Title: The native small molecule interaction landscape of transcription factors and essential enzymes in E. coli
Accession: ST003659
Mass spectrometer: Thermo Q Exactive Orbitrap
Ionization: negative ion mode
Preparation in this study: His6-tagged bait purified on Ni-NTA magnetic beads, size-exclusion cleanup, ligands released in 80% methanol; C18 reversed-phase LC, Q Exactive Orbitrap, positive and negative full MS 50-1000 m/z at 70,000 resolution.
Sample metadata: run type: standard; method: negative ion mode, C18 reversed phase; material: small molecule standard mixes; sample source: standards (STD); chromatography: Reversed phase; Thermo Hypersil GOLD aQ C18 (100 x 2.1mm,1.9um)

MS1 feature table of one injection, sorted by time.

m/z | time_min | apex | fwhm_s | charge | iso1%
423.260 | 4.36 | 2.5e4 | 16 | - | -
185.154 | 4.36 | 2.5e4 | 15 | - | -
531.317 | 4.36 | 2.3e4 | 30 | - | -
207.029 | 4.36 | 2.1e4 | 9 | - | -
344.906 | 4.36 | 2.0e4 | 14 | - | -
267.030 | 4.36 | 2.0e4 | 8 | - | -
319.097 | 4.38 | 1.1e5 | 6 | - | -
417.211 | 4.38 | 6.5e4 | 21 | - | -
288.066 | 4.38 | 6.5e4 | 4 | - | -
169.122 | 4.38 | 6.3e4 | 13 | - | -
278.022 | 4.38 | 5.6e4 | 5 | - | -
353.215 | 4.38 | 5.1e4 | 28 | - | -
440.888 | 4.38 | 4.4e4 | 20 | - | -
520.852 | 4.38 | 4.4e4 | 50 | - | -
530.840 | 4.38 | 4.2e4 | 67 | - | -
214.948 | 4.38 | 4.0e4 | 54 | - | -
381.229 | 4.38 | 3.8e4 | 18 | - | -
406.906 | 4.38 | 3.3e4 | 25 | - | -
512.852 | 4.38 | 3.3e4 | 14 | - | -
428.888 | 4.38 | 3.2e4 | 16 | - | -
574.824 | 4.38 | 2.9e4 | 40 | - | -
359.243 | 4.38 | 2.8e4 | 33 | - | -
458.882 | 4.38 | 2.7e4 | 40 | - | -
412.854 | 4.38 | 2.6e4 | 41 | - | -
584.813 | 4.38 | 2.6e4 | 5 | - | -
366.913 | 4.38 | 2.6e4 | 18 | - | -
438.877 | 4.38 | 2.5e4 | 51 | - | -
240.950 | 4.38 | 2.5e4 | 9 | - | -
436.886 | 4.38 | 2.4e4 | 7 | - | -
400.883 | 4.38 | 2.3e4 | 14 | - | -
306.910 | 4.38 | 2.3e4 | 12 | - | -
431.264 | 4.38 | 2.2e4 | 9 | - | -
428.820 | 4.38 | 2.1e4 | 13 | - | -
270.883 | 4.38 | 1.7e4 | 7 | - | -
385.154 | 4.39 | 4.8e4 | 6 | - | -
315.217 | 4.39 | 4.2e4 | 23 | - | -
367.231 | 4.39 | 3.6e4 | 16 | - | -
460.859 | 4.39 | 2.5e4 | 7 | - | -
327.164 | 4.39 | 2.3e4 | 10 | - | -
285.134 | 4.39 | 2.2e4 | 11 | - | -
